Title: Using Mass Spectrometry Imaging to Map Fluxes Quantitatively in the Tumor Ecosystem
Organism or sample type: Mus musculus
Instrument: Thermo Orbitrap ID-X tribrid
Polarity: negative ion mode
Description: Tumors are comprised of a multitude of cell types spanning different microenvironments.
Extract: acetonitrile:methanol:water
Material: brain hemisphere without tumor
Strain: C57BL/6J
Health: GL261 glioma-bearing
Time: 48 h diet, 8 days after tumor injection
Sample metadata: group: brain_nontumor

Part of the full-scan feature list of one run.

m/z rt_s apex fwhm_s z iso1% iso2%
92.726 40 3.6e5 7 - - -
806.546 40 2.7e5 7 - - -
748.485 40 2.6e5 5 - - -
747.477 40 2.2e5 7 - - -
749.493 40 2.0e5 5 2 91 -
773.492 40 2.0e5 7 - - -
76.970 40 1.9e5 12 - - -
760.484 40 1.8e5 5 2 97 -
735.478 40 1.5e5 5 - - -
737.492 40 1.4e5 5 1 62 -
92.837 40 1.4e5 7 - - -
800.544 40 1.4e5 5 - - -
821.545 40 1.4e5 7 - - -
465.304 40 1.1e5 10 - - -
404.760 40 6.6e4 7 - - -
112.985 40 5.6e4 13 - - -
834.528 41 1.1e7 7 1 50 17
416.761 41 2.0e6 7 2 60 -
885.549 41 1.2e6 5 - - -
788.544 41 8.0e5 7 1 53 -
888.559 41 6.3e5 9 - - -
888.623 41 5.2e5 9 1 61 -
325.184 41 4.0e5 9 1 23 -
255.228 41 3.9e5 10 1 13 -
786.528 41 3.5e5 7 1 54 -
810.529 41 3.3e5 7 1 60 -
311.169 41 3.0e5 9 1 17 -
838.561 41 3.0e5 7 - - -
473.283 41 2.2e5 7 1 27 -
860.528 41 2.1e5 5 - - -
753.538 41 1.8e5 7 1 40 -
884.535 41 1.7e5 5 - - -
339.200 41 1.4e5 9 1 21 -
832.513 41 1.4e5 7 - - -
747.517 41 1.4e5 15 1 53 24
393.768 41 1.4e5 7 2 62 -
173.496 41 1.4e5 15 - - -
891.569 41 1.3e5 5 1 61 -
284.258 41 1.2e5 8 - - -
327.224 41 1.1e5 12 - - -
842.555 41 9.4e4 15 - - -
418.777 41 7.9e4 7 - - -
894.580 41 7.0e4 7 - - -
392.760 41 6.5e4 7 - - -
813.539 41 6.3e4 7 - - -
750.528 41 5.6e4 9 - - -
764.525 41 5.1e4 10 - - -
489.278 41 4.9e4 10 - - -
844.562 41 4.7e4 5 - - -
303.233 43 2.8e7 10 1 21 6
283.264 43 1.6e7 8 1 20 10
281.249 43 8.0e6 10 1 20 10
327.233 43 4.8e6 8 1 23 4
331.264 43 2.8e5 8 1 27 -
295.305 43 2.7e5 8 - - -
297.311 43 2.3e5 8 - - -
313.238 43 2.3e5 10 1 15 -
199.170 43 2.1e5 9 - - -
293.298 43 1.9e5 8 - - -
291.291 43 1.9e5 8 - - -
329.270 43 1.9e5 7 1 27 -
305.248 43 1.9e5 8 1 29 60
309.280 43 1.7e5 10 - - -
294.301 43 1.6e5 8 - - -
296.308 43 1.6e5 8 - - -
297.153 43 1.4e5 10 1 15 -
269.249 43 1.3e5 8 - - -
299.318 43 1.2e5 8 - - -
284.261 43 1.2e5 12 - - -
333.271 43 1.2e5 8 - - -
173.494 43 1.2e5 10 - - -
292.295 43 1.1e5 8 - - -
293.170 43 1.1e5 14 - - -
92.726 43 1.0e5 9 - - -
289.285 43 1.0e5 8 - - -
298.315 43 9.2e4 7 - - -
607.473 43 8.5e4 5 - - -
75.808 43 8.1e4 8 - - -
307.255 43 7.8e4 8 - - -
291.282 43 7.0e4 8 - - -
310.283 43 6.6e4 5 - - -
265.148 43 6.2e4 10 - - -
311.286 43 6.0e4 10 - - -
289.275 43 5.1e4 7 - - -
70.816 43 4.5e4 8 - - -
290.279 43 4.5e4 7 - - -
330.251 43 4.2e4 5 - - -
311.295 43 4.0e4 10 - - -
288.281 43 3.9e4 10 - - -
267.233 43 3.8e4 12 - - -
255.233 45 1.1e7 10 1 17 2
293.176 45 3.0e6 8 1 15 1
279.233 45 9.3e5 10 1 18 19
265.267 45 6.9e5 10 - - -
267.273 45 6.2e5 10 - - -
263.260 45 5.8e5 10 - - -
239.129 45 5.5e5 8 1 12 -
253.218 45 5.4e5 10 1 21 25
266.270 45 4.4e5 10 - - -
213.186 45 4.3e5 5 1 20 -
236.106 45 3.9e5 8 1 9 -
264.263 45 3.9e5 10 - - -
157.122 45 3.9e5 12 1 20 -
269.280 45 3.8e5 10 1 28 -
261.253 45 3.5e5 10 - - -
195.139 45 3.1e5 7 1 15 -
268.277 45 2.8e5 10 - - -
262.257 45 2.7e5 10 - - -
303.223 45 2.2e5 10 - - -
259.247 45 1.7e5 8 - - -
260.250 45 1.5e5 12 - - -
766.539 45 1.4e5 12 1 31 15
746.512 45 1.3e5 13 - - -
271.287 45 1.2e5 8 - - -
241.217 45 1.2e5 8 1 18 -
301.238 45 9.9e4 16 - - -
185.154 45 9.9e4 10 - - -
258.243 45 8.0e4 7 - - -
329.248 45 7.0e4 8 - - -
295.296 45 5.9e4 8 - - -
277.218 45 5.1e4 10 - - -
773.530 45 4.7e4 12 - - -
292.286 45 4.6e4 8 - - -
331.255 45 3.9e4 7 - - -
227.202 46 2.7e5 10 1 17 -
221.155 46 2.4e5 10 - - -
248.080 46 1.8e5 8 - - -
790.539 46 1.8e5 13 1 47 27
762.506 46 8.3e4 12 1 27 -
750.546 46 6.3e4 8 1 62 -
220.147 46 5.2e4 8 - - -
183.139 46 4.6e4 8 - - -
309.171 46 4.5e4 8 - - -
187.134 46 4.2e4 12 - - -
89.024 46 3.8e4 18 - - -
158.127 48 6.5e5 7 - - -
103.040 48 4.4e5 18 - - -
301.217 48 2.0e5 13 1 25 -
285.222 48 1.3e5 12 1 23 -
774.544 48 1.2e5 10 1 53 -
172.142 48 1.2e5 8 - - -
169.123 48 7.7e4 8 - - -
171.102 48 7.5e4 8 - - -
143.107 48 7.0e4 8 - - -
568.267 48 6.2e4 13 1 44 -
215.165 48 4.1e4 10 - - -
309.222 48 4.0e4 10 - - -
155.108 50 8.3e4 7 - - -
157.120 50 7.5e4 12 - - -
173.118 50 6.1e4 8 - - -
191.108 50 5.7e4 7 - - -
177.092 50 5.0e4 8 - - -
722.512 50 4.8e4 12 - - -
866.552 50 4.7e4 17 - - -
870.587 50 4.6e4 12 - - -
171.137 50 4.1e4 15 - - -
820.570 51 1.9e5 12 1 44 17
185.118 51 8.0e4 7 - - -
205.160 51 6.6e4 10 - - -
794.555 51 6.2e4 12 1 51 -
215.092 51 4.9e4 8 - - -
823.580 51 4.3e4 10 1 37 -
203.129 51 3.8e4 12 - - -
129.092 53 2.6e5 5 - - -
145.087 53 1.2e5 7 - - -
112.985 53 1.1e5 7 - - -
103.039 53 8.8e4 26 - - -
242.176 53 6.7e4 7 - - -
157.087 53 5.0e4 7 - - -
848.602 53 3.8e4 10 - - -
103.040 55 6.1e5 14 - - -
91.022 55 2.1e5 26 - - -
183.103 55 7.2e4 8 - - -
243.045 55 6.7e4 7 - - -
524.278 55 6.6e4 12 1 27 -
313.119 55 5.4e4 8 - - -
187.097 56 4.1e5 7 1 9 -
76.970 56 2.2e5 12 - - -
149.061 56 5.4e4 10 - - -
189.113 56 4.9e4 10 - - -
227.129 56 3.9e4 15 - - -
173.082 58 5.4e4 10 - - -
556.325 60 1.4e5 9 1 29 8
191.129 60 8.1e4 5 - - -
582.341 60 5.3e4 8 1 30 -
94.981 61 4.2e5 19 - - -
482.254 61 6.2e4 12 2 49 -
169.087 61 3.9e4 14 - - -
91.022 63 1.9e5 5 - - -
185.082 63 7.4e4 5 - - -
147.066 63 3.8e4 5 - - -
92.034 68 1.4e6 7 1 0 -
92.034 68 3.0e5 7 1 2 -
91.031 68 2.2e5 11 - - -
90.028 68 1.8e5 7 - - -
89.024 68 1.1e5 21 - - -
91.030 68 4.3e4 9 - - -
94.981 70 4.0e5 6 - - -
157.051 74 1.1e5 11 1 5 -
91.022 74 4.7e4 8 - - -
75.009 76 5.8e5 8 1 3 1
75.009 82 6.1e5 15 1 3 1
76.970 83 1.4e5 19 - - -
91.031 83 1.3e5 8 - - -
91.022 83 6.0e4 9 - - -
116.928 83 4.5e4 13 - - -
76.970 91 1.5e5 13 - - -
115.004 91 1.3e5 15 1 4 1
92.034 93 1.1e6 23 - - -
94.980 93 4.6e5 9 - - -
112.985 93 4.3e4 15 1 3 -
89.024 95 4.4e5 28 - - -
91.031 95 1.8e5 13 - - -
91.022 95 1.4e5 15 - - -
116.928 95 1.3e5 13 - - -
90.028 102 1.7e5 8 - - -
92.034 104 1.3e6 9 - - -
116.928 106 2.1e5 13 - - -
99.926 106 4.3e4 11 - - -
89.024 108 4.9e5 11 - - -
83.025 108 1.4e5 6 - - -
112.985 108 6.6e4 15 - - -
121.040 110 1.1e5 6 1 4 3
91.031 112 3.5e5 17 - - -
90.028 112 2.9e5 15 - - -
103.040 112 1.4e5 18 1 3 -
482.255 112 1.4e5 5 2 51 -
85.030 112 6.5e4 7 - - -
94.980 113 4.0e5 11 - - -
76.970 113 1.5e5 17 - - -
92.034 115 3.4e6 9 - - -
91.031 115 4.9e5 5 - - -
89.024 117 1.3e6 7 1 5 -
90.028 117 5.7e5 13 - - -
218.103 117 2.7e5 11 1 7 -
168.025 117 5.1e4 7 - - -
92.034 123 5.5e6 7 1 0 -
91.031 126 1.0e6 11 - - -
90.028 126 8.6e5 14 - - -
193.062 128 3.2e5 16 - - -
190.052 128 2.6e5 16 - - -
192.059 128 7.8e4 16 - - -
191.055 128 7.3e4 14 - - -
192.066 128 5.6e4 16 - - -
189.056 128 4.4e4 16 - - -
90.028 130 9.0e5 9 - - -
94.039 130 5.5e4 18 - - -
89.025 132 2.4e6 16 - - -
103.040 132 1.1e5 18 - - -
94.980 135 3.5e5 20 - - -
181.051 135 1.2e5 7 1 6 -
94.980 135 5.5e4 20 - - -
152.002 139 4.7e4 6 1 11 16
94.980 141 4.9e5 6 - - -
76.970 141 1.6e5 8 - - -
134.047 145 2.6e5 11 - - -
103.040 145 2.4e5 8 - - -
90.028 146 1.2e5 13 - - -
103.040 148 2.0e5 7 - - -
152.002 150 6.9e5 13 1 4 4
136.054 152 2.1e5 7 1 12 2
76.970 152 2.1e5 13 - - -
94.980 152 6.9e4 12 - - -
152.000 152 6.5e4 11 1 7 41
94.981 154 5.7e5 12 - - -
134.045 156 3.8e5 7 1 1 9
103.040 156 2.6e5 31 - - -
138.060 157 8.3e4 11 1 18 -
137.057 159 1.9e5 12 1 4 8
91.022 159 1.3e5 24 - - -
107.036 159 1.3e5 11 1 11 5
129.019 159 6.0e4 18 - - -
533.189 159 5.0e4 14 1 30 25
134.047 161 3.9e6 16 1 15 9
266.090 161 8.0e4 12 1 7 8
538.205 161 7.0e4 14 1 44 -
135.044 161 7.0e4 12 1 16 7
533.187 161 6.3e4 12 1 24 15
135.049 161 5.9e4 16 - - -
312.095 161 3.8e4 14 1 14 13
124.991 163 6.5e4 7 1 8 -
92.025 163 4.1e4 20 1 12 -
191.020 163 3.8e4 79 1 7 -
103.039 166 4.4e4 27 - - -
94.981 168 6.2e5 7 - - -
79.957 168 9.9e4 9 - - -
124.991 172 6.1e5 9 1 2 4
76.970 172 2.0e5 11 - - -
133.052 175 4.4e4 11 - - -
128.035 177 3.8e4 15 1 18 -
76.970 183 2.1e5 22 - - -
111.020 183 7.2e4 7 - - -
75.009 184 2.2e5 7 - - -
114.030 184 5.0e4 7 - - -
454.318 186 1.2e5 46 1 20 -
75.008 186 5.3e4 7 - - -
135.031 188 5.6e4 7 - - -
171.066 188 4.1e4 13 1 14 -
75.009 190 5.2e5 5 1 2 1
111.020 192 3.1e5 13 1 14 20
135.031 192 2.2e5 7 - - -
243.062 192 2.2e5 16 1 8 3
91.022 192 1.5e5 33 - - -
114.030 192 9.9e4 13 1 7 -
115.033 192 6.4e4 11 - - -
251.089 192 4.3e4 14 - - -
136.034 194 4.7e4 9 1 10 -
127.076 194 4.6e4 7 1 6 -
75.009 195 5.6e5 11 1 2 -
135.031 195 4.7e5 5 1 16 10
171.066 195 1.7e5 11 1 8 -
129.019 195 6.4e4 29 1 6 -
92.034 197 1.8e5 11 - - -
89.024 197 1.1e5 9 - - -
92.025 197 8.1e4 13 1 8 5
91.022 199 1.5e5 7 1 7 2
92.025 199 8.0e4 11 - - -
94.981 201 6.0e5 11 - - -
80.917 201 1.4e5 11 - - -
78.919 201 1.2e5 9 - - -
76.970 203 1.9e5 6 - - -
103.040 204 2.7e5 17 - - -
91.022 206 1.4e5 24 - - -
89.024 206 1.0e5 22 - - -
94.981 208 6.2e5 7 - - -
92.035 212 1.5e5 7 - - -
103.039 212 3.7e4 9 - - -
164.071 214 1.3e5 6 1 12 -
255.233 214 5.0e4 206 - - -
164.072 218 1.6e5 9 1 9 -
94.980 218 9.0e4 7 - - -
103.040 219 3.3e5 19 1 4 -
426.286 219 1.8e5 26 1 17 2
92.034 221 1.5e5 11 - - -
92.034 225 1.4e5 11 - - -
254.016 227 1.0e5 30 1 6 -
89.024 227 8.8e4 37 - - -
92.035 229 1.3e5 28 - - -
116.928 229 7.5e4 36 - - -
166.054 229 5.9e4 50 - - -
194.906 229 4.0e4 11 - - -
708.349 234 1.1e5 21 3 126 -
134.894 234 3.7e4 7 - - -
151.026 236 1.7e5 11 1 16 9
134.894 238 1.2e5 6 - - -
130.087 238 6.1e4 8 1 4 -
130.087 244 1.7e5 11 1 5 -
228.993 246 2.0e5 9 - - -
226.993 246 3.9e4 18 - - -
134.895 247 2.2e5 9 - - -
267.074 249 9.6e5 13 1 17 12
272.090 249 5.0e5 13 1 28 18
76.970 249 2.0e5 26 - - -
271.087 249 1.4e5 11 - - -
270.084 249 1.3e5 11 - - -
275.100 249 4.6e4 11 1 29 8
135.031 249 4.2e4 13 1 12 -
267.070 251 8.2e4 11 1 19 5
303.050 251 6.0e4 11 1 14 34
272.086 251 4.2e4 13 1 25 6
134.895 255 2.2e5 14 - - -
129.019 255 8.6e4 59 - - -
139.043 255 8.4e4 5 - - -
208.986 255 7.8e4 20 1 6 28
136.892 255 6.9e4 24 - - -
226.013 255 4.2e4 18 1 11 34
226.996 256 1.1e6 16 1 8 33
103.040 256 2.8e5 9 - - -
92.035 256 1.2e5 59 - - -
233.017 256 9.8e4 16 - - -
173.009 256 7.7e4 11 1 6 -
96.970 256 5.1e4 9 - - -
99.009 256 4.9e4 33 - - -
191.020 256 4.4e4 22 - - -
142.998 256 3.9e4 7 1 7 -
149.045 256 3.8e4 9 - - -
135.030 258 6.7e4 9 - - -
94.981 262 5.6e5 9 - - -
129.019 266 9.6e4 55 1 5 -
179.056 266 9.0e4 13 1 5 -
163.061 266 4.5e4 10 1 2 -
103.040 268 2.8e5 15 1 4 -
76.970 268 1.9e5 17 - - -
254.015 268 1.2e5 61 1 5 -
148.044 268 9.2e4 10 1 10 4
116.928 268 4.1e4 13 - - -
92.034 273 1.0e5 13 - - -
203.082 273 4.0e4 6 - - -
91.022 275 1.3e5 54 - - -
94.981 277 6.3e5 15 - - -
203.083 279 1.5e5 11 1 9 -
242.078 279 6.8e4 11 1 9 -
147.030 279 4.7e4 21 - - -
76.970 281 2.0e5 8 - - -
94.980 283 6.3e5 8 - - -
135.030 283 2.3e5 6 1 6 1
154.947 285 5.4e4 23 - - -
191.020 287 6.7e4 29 - - -
91.022 291 1.4e5 10 - - -
94.981 292 6.2e5 13 - - -
